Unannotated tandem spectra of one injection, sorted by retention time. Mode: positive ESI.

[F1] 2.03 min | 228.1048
+++ (20-100%): 169.1561	175.1288	193.2139	210.1822	211.2297
++ (5-20%): 164.2097	182.0724	192.0418	201.1682	204.9353

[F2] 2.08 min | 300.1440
+++ (20-100%): 167.9889	214.8551	241.1312	282.0511	283.1363
++ (5-20%): 225.1416	240.1231	242.0990	243.0209	263.9667

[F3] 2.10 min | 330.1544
+++ (20-100%): 186.0070	207.0330	238.2633	270.0681	270.8910	311.2466	312.1978	313.0948
++ (5-20%): 248.7568	272.3075

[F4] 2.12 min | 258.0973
+++ (20-100%): 85.1217	186.0438	198.0368	199.1325	201.0180	212.2562	216.9720	223.1288	239.0802	240.2038

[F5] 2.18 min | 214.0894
+++ (20-100%): 113.0529	196.1616	197.1922
++ (5-20%): 114.0651	133.0324	153.9888	157.0995	168.1482	186.1460	195.1537

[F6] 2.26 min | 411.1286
+++ (20-100%): 127.0154	227.0678
++ (5-20%): 197.0580	353.0753	368.2261
+ (0-5%): 126.9432	158.8341	164.9307	259.1133	385.7249

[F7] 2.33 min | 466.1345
+++ (20-100%): 114.0660	227.0679
++ (5-20%): 127.0153	197.0573	353.0761
+ (0-5%): 179.0467

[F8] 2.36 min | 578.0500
+++ (20-100%): 258.0089
++ (5-20%): 561.3532	569.0812
+ (0-5%): 255.9930	321.0911

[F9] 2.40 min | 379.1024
+++ (20-100%): 321.0732	370.7230
++ (5-20%): 253.1525	361.1264	362.2032
+ (0-5%): 347.2602

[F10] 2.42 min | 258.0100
+++ (20-100%): 199.0807	241.1175

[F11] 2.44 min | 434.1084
+++ (20-100%): 114.0871	321.0394	417.2937
+ (0-5%): 416.3184

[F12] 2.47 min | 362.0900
+++ (20-100%): 265.1046	362.0880
++ (5-20%): 207.0627
+ (0-5%): 113.0595	127.0387	185.0807	282.1308

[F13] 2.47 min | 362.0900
+++ (20-100%): 207.0332	265.0746
++ (5-20%): 282.1227

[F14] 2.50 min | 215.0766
+++ (20-100%): 110.9534	133.1127	154.0042	187.1376	197.0508
++ (5-20%): 131.1228	155.2036	193.1425	196.1677
+ (0-5%): 173.0476

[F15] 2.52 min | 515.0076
+++ (20-100%): 104.9921	186.9954	268.9984

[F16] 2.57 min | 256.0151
+++ (20-100%): 117.9972	137.0885	154.0572	186.8876	188.0499	195.2427	210.1216	212.9335	237.2146	238.0487

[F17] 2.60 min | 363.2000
+++ (20-100%): 207.0620	208.0658	215.0766	266.1079	363.1964
++ (5-20%): 114.0621	199.1027	265.1053
+ (0-5%): 128.9528	283.1353

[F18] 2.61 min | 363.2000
+++ (20-100%): 193.0379	215.0539	266.1310
++ (5-20%): 207.0365	208.0206	265.0583	267.0575	281.1165	283.1836	345.1187

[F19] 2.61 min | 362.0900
+++ (20-100%): 265.1046	362.0881
++ (5-20%): 207.0627
+ (0-5%): 113.0596	185.0808	282.1311

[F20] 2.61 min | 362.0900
+++ (20-100%): 207.0280	265.0564
++ (5-20%): 282.0733
+ (0-5%): 279.7762

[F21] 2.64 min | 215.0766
+++ (20-100%): 186.9172	197.1587
++ (5-20%): 96.9806	127.0659	152.0640	196.2328

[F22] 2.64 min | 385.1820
+++ (20-100%): 215.0766	306.1003
++ (5-20%): 123.9436	284.1177	305.0970
+ (0-5%): 329.0163

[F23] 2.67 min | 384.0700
+++ (20-100%): 283.0899	305.1083
+ (0-5%): 123.8911	302.0089

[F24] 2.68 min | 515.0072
+++ (20-100%): 104.9920	186.9953	268.9983

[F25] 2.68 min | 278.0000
+++ (20-100%): 119.0454	204.9746	218.1784	221.1574	234.1841	235.1555	245.8706	259.2686	260.2051	261.1128

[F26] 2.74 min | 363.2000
+++ (20-100%): 207.0625	208.0659	215.0764	266.1079
++ (5-20%): 265.1046
+ (0-5%): 113.0594	114.0628	186.0834	199.1019	283.1342

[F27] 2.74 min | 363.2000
+++ (20-100%): 193.0959	207.0643	208.1035	215.1387	265.1358	266.1099
++ (5-20%): 267.0932	281.1770	282.1103	283.1540

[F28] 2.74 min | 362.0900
+++ (20-100%): 265.1046	362.0880
++ (5-20%): 207.0627
+ (0-5%): 113.0596	185.0807	282.1311

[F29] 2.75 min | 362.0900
+++ (20-100%): 207.0606	265.0777
++ (5-20%): 282.2156
+ (0-5%): 280.0886

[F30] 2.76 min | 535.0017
+++ (20-100%): 277.9969	279.9938
+ (0-5%): 278.9979	385.0709

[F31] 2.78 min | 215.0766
+++ (20-100%): 111.0262	150.0822	153.9850	170.1509	173.0603	179.0843	179.8279	197.1014
++ (5-20%): 127.9565	156.0267

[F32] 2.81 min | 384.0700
+++ (20-100%): 283.1570	305.0701
+ (0-5%): 123.9616

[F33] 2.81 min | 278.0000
+++ (20-100%): 219.2571	220.2319	259.2204	260.1440
++ (5-20%): 145.1066	151.1561	179.1960	194.1249	233.2476	261.0544

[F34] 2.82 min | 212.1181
+++ (20-100%): 83.0834	94.1012	141.1683	150.1433	154.0297	177.0879	193.1282	194.1098	195.2082
++ (5-20%): 170.0500

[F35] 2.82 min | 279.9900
+++ (20-100%): 205.2238	206.1306	221.1933	261.8518
++ (5-20%): 149.0846	181.1449	191.1784	219.0660	222.2503	263.2722

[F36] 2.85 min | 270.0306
+++ (20-100%): 227.2499	252.2594	253.3105
++ (5-20%): 100.1229	124.9942	174.1855	187.9865	210.2516	237.2006	241.2050

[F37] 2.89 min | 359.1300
+++ (20-100%): 284.0134	324.0990	342.0036
++ (5-20%): 266.0297	282.1288	283.1082
+ (0-5%): 323.2760	340.2679

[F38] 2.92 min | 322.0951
+++ (20-100%): 127.0077	185.0677
++ (5-20%): 99.0469	137.9963	157.0651	167.0298	264.0310	304.0784
+ (0-5%): 85.0427	95.0517

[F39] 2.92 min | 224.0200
+++ (20-100%): 85.0603	125.9932	144.0642	178.0431	206.0236
++ (5-20%): 56.9196	59.9595	84.0599	205.1638	207.0963

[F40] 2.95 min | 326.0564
+++ (20-100%): 294.0873	307.2919	308.2624
++ (5-20%): 250.2461	253.1880	256.1028	265.1631	268.2577	293.1494	309.2022

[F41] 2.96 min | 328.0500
+++ (20-100%): 328.0540
++ (5-20%): 296.0278
+ (0-5%): 258.0125	272.0276	295.0338

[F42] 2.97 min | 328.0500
+++ (20-100%): 296.1015	309.3495	310.2498	311.3375
++ (5-20%): 89.1137	133.0427	254.2958	256.0547	265.2407	270.2332

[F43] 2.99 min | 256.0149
+++ (20-100%): 154.1290	213.1054	219.2291	237.1944	238.1844
++ (5-20%): 197.1268	198.0622	210.1834	212.2462	224.0503

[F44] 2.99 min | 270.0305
+++ (20-100%): 227.2388	252.2274
++ (5-20%): 238.1513	251.2800	253.1847
+ (0-5%): 210.2358	224.1884	226.2639	242.2325

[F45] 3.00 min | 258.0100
+++ (20-100%): 159.1248	160.0753	240.1923	241.2770
++ (5-20%): 99.0606	122.1107	176.1451	198.0949	199.1717	230.0988

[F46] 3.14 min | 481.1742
+++ (20-100%): 181.0260	245.0938	425.1122	481.1747
++ (5-20%): 189.0311	195.0417	258.0121	330.0334	369.0501
+ (0-5%): 313.1195

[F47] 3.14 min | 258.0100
+++ (20-100%): 258.0120
++ (5-20%): 257.0186	258.0982
+ (0-5%): 257.9179	257.9301	257.9681	258.0685	258.1442

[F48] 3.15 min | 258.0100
+++ (20-100%): 225.9967	240.2014	241.2183
++ (5-20%): 183.1837	197.1395	201.2525	208.1653	209.1483	213.2456	239.2612

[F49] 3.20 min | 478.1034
+++ (20-100%): 478.1039
++ (5-20%): 256.0149	328.0358
+ (0-5%): 133.0648	219.1738	310.0253	329.0403	357.1476

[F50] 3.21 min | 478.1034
+++ (20-100%): 478.1037
++ (5-20%): 219.2043	419.2072	420.1360	421.1501	422.1740	460.1323	461.1427
+ (0-5%): 329.0092	459.1166

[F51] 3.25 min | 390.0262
+++ (20-100%): 284.0100	286.0071	390.0295
++ (5-20%): 256.0150	258.0121	285.0134
+ (0-5%): 298.0255	300.0225	329.9887	372.0241

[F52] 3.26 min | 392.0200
+++ (20-100%): 286.0071	287.0106	288.0041
++ (5-20%): 258.0123	260.0092	285.0136
+ (0-5%): 284.0096	331.9846	374.0210

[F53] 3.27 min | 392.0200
+++ (20-100%): 149.0980	207.0849	258.0255	280.1907	286.0510	287.1010	288.0067	351.2194	374.2563	375.2481

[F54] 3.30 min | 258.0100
+++ (20-100%): 258.0121	258.0983
++ (5-20%): 257.0188
+ (0-5%): 256.9662	257.1072	257.9430	257.9555	258.0558	258.0685	258.1447

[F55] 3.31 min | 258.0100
+++ (20-100%): 183.1538	198.1859	199.2151	216.7484	223.2378	226.1845	229.1633	240.0382	241.1431
++ (5-20%): 222.1548

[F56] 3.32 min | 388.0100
+++ (20-100%): 283.9587	371.1500
++ (5-20%): 298.1111	331.1119	352.0992	356.3330	369.2838	370.0967
+ (0-5%): 302.9666	329.0529

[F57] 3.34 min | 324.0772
+++ (20-100%): 279.2135	305.0498	306.0887	307.1415
++ (5-20%): 238.8841	264.3054	277.1870	289.2563	291.2304	292.2447

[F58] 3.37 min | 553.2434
+++ (20-100%): 195.0422	225.1122	256.0142	439.1286	495.1914
++ (5-20%): 226.1153	258.0137	267.3311	310.0294	328.0368

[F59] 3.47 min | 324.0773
+++ (20-100%): 265.8433	305.3163	306.3018	307.2640
++ (5-20%): 256.0931	264.2473	277.3368	279.1828	291.1457	292.3030

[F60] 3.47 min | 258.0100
+++ (20-100%): 258.0121
+ (0-5%): 201.0467

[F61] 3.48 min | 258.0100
+++ (20-100%): 160.1913	197.1428	201.1678	213.2017	221.1549	226.1586	229.1734	239.2232	240.2076	241.1778

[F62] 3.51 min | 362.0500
+++ (20-100%): 256.0151	258.0119
++ (5-20%): 257.0186	362.0519

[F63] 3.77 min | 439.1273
+++ (20-100%): 195.0457	313.1011	383.0290
++ (5-20%): 283.0666
+ (0-5%): 179.0762	259.1489	409.0478	421.2477

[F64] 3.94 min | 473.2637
+++ (20-100%): 277.2697	412.9357	415.1000	417.2976	441.2214	445.1712	455.1599	456.2501
++ (5-20%): 329.2369	391.1446

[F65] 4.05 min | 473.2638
+++ (20-100%): 413.1599	415.3043	445.3075	455.2467
++ (5-20%): 309.2582	311.0746	331.1442	397.2259	431.1753	437.0197

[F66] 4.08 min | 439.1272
+++ (20-100%): 194.9907	313.0927	383.0340
++ (5-20%): 283.0638
+ (0-5%): 165.0346	421.0433

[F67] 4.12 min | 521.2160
+++ (20-100%): 219.1748	237.1963	461.2204	462.3674	502.6584	503.4688	504.3259
++ (5-20%): 391.8734	483.0853	489.3178

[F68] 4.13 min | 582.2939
+++ (20-100%): 495.1479
++ (5-20%): 564.3293	565.1933
+ (0-5%): 522.3548	523.3300	524.2943	526.2756	546.2555

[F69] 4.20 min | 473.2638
+++ (20-100%): 327.8955	347.1678	392.1816	410.2548	413.2959	414.9608	437.1265	454.6516	455.3031	456.3599

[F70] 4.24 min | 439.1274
+++ (20-100%): 195.0323	313.1335	383.0616
++ (5-20%): 283.1031
+ (0-5%): 165.1036	179.0900

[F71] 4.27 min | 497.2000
+++ (20-100%): 181.0259	195.0416	196.0450	197.0459	314.1232	370.1855	371.1880	440.1313	441.1332	497.1962

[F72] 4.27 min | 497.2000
+++ (20-100%): 440.2481	441.1322
++ (5-20%): 370.2422	371.2383	439.2585
+ (0-5%): 195.0786	369.2578

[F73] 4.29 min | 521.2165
+++ (20-100%): 503.4102	504.3591	521.2162
++ (5-20%): 303.3611	375.6678	453.1000	461.2069	463.7443	468.0133	502.5025

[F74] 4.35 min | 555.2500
+++ (20-100%): 495.1735	496.1979	497.2027
++ (5-20%): 429.1764
+ (0-5%): 520.9108	526.9980	537.3173

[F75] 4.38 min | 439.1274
+++ (20-100%): 195.0079	313.0797	382.9991
++ (5-20%): 283.0769
+ (0-5%): 165.0476	179.1203

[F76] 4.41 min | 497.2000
+++ (20-100%): 181.0259	195.0416	196.0449	197.0460	314.1233	370.1855	371.1880	440.1313	441.1333	497.1964

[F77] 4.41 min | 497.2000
+++ (20-100%): 439.2402	440.1779	441.0950
++ (5-20%): 370.1978	371.2165
+ (0-5%): 195.0609	369.1922

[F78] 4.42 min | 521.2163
+++ (20-100%): 237.1013	393.1312	409.0737	426.9580	458.6760	465.0979	471.4383	502.9900	512.2755
++ (5-20%): 504.3507

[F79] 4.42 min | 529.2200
+++ (20-100%): 127.0153	227.0677	228.0711	229.0724	245.0934	246.0968	247.0987	401.2084	402.2115	403.2141

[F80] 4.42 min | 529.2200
+++ (20-100%): 227.0916	228.0450	401.2374	402.2123	403.1949
++ (5-20%): 126.9924	229.0232	472.2246	473.1497
+ (0-5%): 372.1846

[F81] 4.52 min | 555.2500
+++ (20-100%): 495.2714	496.1701	497.1845
++ (5-20%): 255.1118	429.3120	537.2968
+ (0-5%): 527.0974

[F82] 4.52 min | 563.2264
+++ (20-100%): 195.0416	439.1277	495.1906
++ (5-20%): 313.1193	369.1822
+ (0-5%): 165.0310	245.0941	383.0654

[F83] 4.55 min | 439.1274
+++ (20-100%): 195.0132	313.1183	383.0247
++ (5-20%): 283.0580
+ (0-5%): 165.0280	179.1629	209.1186	245.2166	259.1117

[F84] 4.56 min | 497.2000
+++ (20-100%): 181.0259	195.0417	196.0451	197.0461	314.1234	370.1858	371.1882	440.1315	441.1334	497.1964

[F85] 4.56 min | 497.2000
+++ (20-100%): 439.3314	440.1836	441.0691
++ (5-20%): 370.2064	371.1818
+ (0-5%): 195.0496	369.2010

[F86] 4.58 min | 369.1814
+++ (20-100%): 180.9937	313.0460	369.1765
+ (0-5%): 147.0972	313.7893

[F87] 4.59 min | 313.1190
+++ (20-100%): 83.0631	181.0388	257.0466
++ (5-20%): 175.1401	227.1156	231.0978	239.1728	295.2717
+ (0-5%): 271.1294	285.2974

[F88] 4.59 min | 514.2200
+++ (20-100%): 165.0307	195.0409	349.0839	439.1229	499.1615	503.1279
++ (5-20%): 304.8466	404.8394	495.1934	499.6546

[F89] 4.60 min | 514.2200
+++ (20-100%): 497.2334	499.2805
++ (5-20%): 496.5943
+ (0-5%): 349.2075	417.2548	495.2431

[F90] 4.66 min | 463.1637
+++ (20-100%): 274.9808	407.0853
++ (5-20%): 351.0445
+ (0-5%): 189.0788	245.1687	253.0442	405.3536

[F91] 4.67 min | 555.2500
+++ (20-100%): 495.2580	496.1985	497.1867
++ (5-20%): 254.9738	429.2565	498.1552
+ (0-5%): 499.2174	510.2834	525.1844	537.2535

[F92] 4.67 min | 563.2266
+++ (20-100%): 195.0413	369.1819	439.1276	495.1906
++ (5-20%): 313.1194
+ (0-5%): 165.0310	181.0253	202.8573	283.1065	353.9470

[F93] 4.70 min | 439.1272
+++ (20-100%): 195.0473	383.0682
++ (5-20%): 313.1863
+ (0-5%): 165.0792	259.1178

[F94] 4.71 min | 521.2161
+++ (20-100%): 237.2815	279.8817	452.3319	453.1501	461.0885	463.3609	502.5656	503.3021	504.1864	512.7877

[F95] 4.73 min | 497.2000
+++ (20-100%): 195.0417	196.0451	197.0461	440.1316	441.1335	497.1965
++ (5-20%): 165.0310	245.0936	246.0968	439.1286

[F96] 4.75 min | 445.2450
+++ (20-100%): 319.1236	385.2036	389.1983	427.1799	429.1551
++ (5-20%): 360.0180	362.7205	387.0013	409.1529	428.2338

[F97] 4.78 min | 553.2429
+++ (20-100%): 253.0470	427.1875
++ (5-20%): 239.0314	371.1244	495.1894	497.1332
+ (0-5%): 177.0315	477.1802

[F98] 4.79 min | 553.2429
+++ (20-100%): 252.9799	427.1749	495.1843	497.1053
++ (5-20%): 494.5240
+ (0-5%): 493.2288	496.0867	535.1276

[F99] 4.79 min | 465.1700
+++ (20-100%): 275.0079	276.0114	465.1699
++ (5-20%): 147.1169	148.1202	245.0938	246.0971	277.0123	352.0425	408.1054

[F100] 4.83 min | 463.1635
+++ (20-100%): 274.9674	407.1069
++ (5-20%): 189.0122	253.0703	351.0367
+ (0-5%): 179.0687	245.2248	313.1452	408.0514

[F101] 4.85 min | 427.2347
+++ (20-100%): 185.1082	203.1771	269.1016	315.3029	369.1823	391.2169	409.2908	410.3213
++ (5-20%): 297.1852	367.2543

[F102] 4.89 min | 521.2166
+++ (20-100%): 303.3629	461.1613	463.2335	502.7899	503.6774	504.3802
++ (5-20%): 191.0913	211.2384	447.2003	497.8219

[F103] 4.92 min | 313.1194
+++ (20-100%): 83.0565	175.0264	256.9770
++ (5-20%): 227.0263	295.1307
+ (0-5%): 231.0921	239.2316	252.9879	277.0407	283.1583

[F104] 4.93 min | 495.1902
+++ (20-100%): 195.0416	369.1839	439.1279	495.1901
++ (5-20%): 127.0154	165.0310	181.0259	211.0728	245.0936	313.1196

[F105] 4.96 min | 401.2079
+++ (20-100%): 188.9891	245.0470
++ (5-20%): 241.0499	301.1447
+ (0-5%): 345.1551

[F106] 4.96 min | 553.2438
+++ (20-100%): 239.0315	371.1252	427.1872	493.0680	495.1910
++ (5-20%): 253.0477	357.1469	369.2153	439.1265	497.1308

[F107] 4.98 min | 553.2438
+++ (20-100%): 427.1759	495.2115
++ (5-20%): 492.9966	494.2153	497.1792	535.2576
+ (0-5%): 496.1689	511.2437	523.5003	534.2766

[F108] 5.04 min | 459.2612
+++ (20-100%): 374.3548	399.0824	401.2593	403.2030	414.9899	423.1460	441.2266	442.2429	450.2539	459.2566

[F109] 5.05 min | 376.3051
+++ (20-100%): 235.0641	261.0432	264.0496	279.0535	320.1122
++ (5-20%): 135.1173	217.0536	263.0461	319.1099
+ (0-5%): 358.2384

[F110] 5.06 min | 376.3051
+++ (20-100%): 151.0811	316.7494	320.0737	341.2097
++ (5-20%): 133.0556	260.8902	318.0728	319.0964	359.3161
+ (0-5%): 291.0939

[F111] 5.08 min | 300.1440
+++ (20-100%): 225.9381	241.0763	244.2122	258.1866	282.3211	283.2183
++ (5-20%): 151.1109	200.1671	240.0192	264.1847

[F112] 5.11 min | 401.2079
+++ (20-100%): 189.0678	245.0542
++ (5-20%): 301.2094	345.1757
+ (0-5%): 241.1062	300.1588	343.1187	344.2087	383.2995

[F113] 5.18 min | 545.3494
+++ (20-100%): 245.0461	419.1829	485.1403	509.3026	527.1242	536.2182	545.3449
++ (5-20%): 425.2581	486.0730	487.2046

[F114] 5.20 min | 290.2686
+++ (20-100%): 122.1050	242.2255	272.1919
++ (5-20%): 74.0860	117.9861	273.2373
+ (0-5%): 233.0650	246.2557	254.2831

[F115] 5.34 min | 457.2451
+++ (20-100%): 156.1056	212.9844	372.0614	396.9719	398.0088	399.1097	413.5096	425.2644	439.2667	440.0295

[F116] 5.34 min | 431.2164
+++ (20-100%): 189.0310	245.0935
++ (5-20%): 301.1559	319.1089	375.1725
+ (0-5%): 431.2184

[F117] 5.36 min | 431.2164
+++ (20-100%): 245.0956	301.1147	375.1140
++ (5-20%): 313.1174
+ (0-5%): 189.0097	375.7800	413.2442

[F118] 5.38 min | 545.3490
+++ (20-100%): 245.0972	419.2792	485.2559	489.1579
++ (5-20%): 215.0273	357.1987	387.2233	478.2914	501.1059	503.2606

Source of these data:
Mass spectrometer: LTQ Velos ETD
Method: LC-MS/MS lipidomics, positive mode
Run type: pooled QC
Project: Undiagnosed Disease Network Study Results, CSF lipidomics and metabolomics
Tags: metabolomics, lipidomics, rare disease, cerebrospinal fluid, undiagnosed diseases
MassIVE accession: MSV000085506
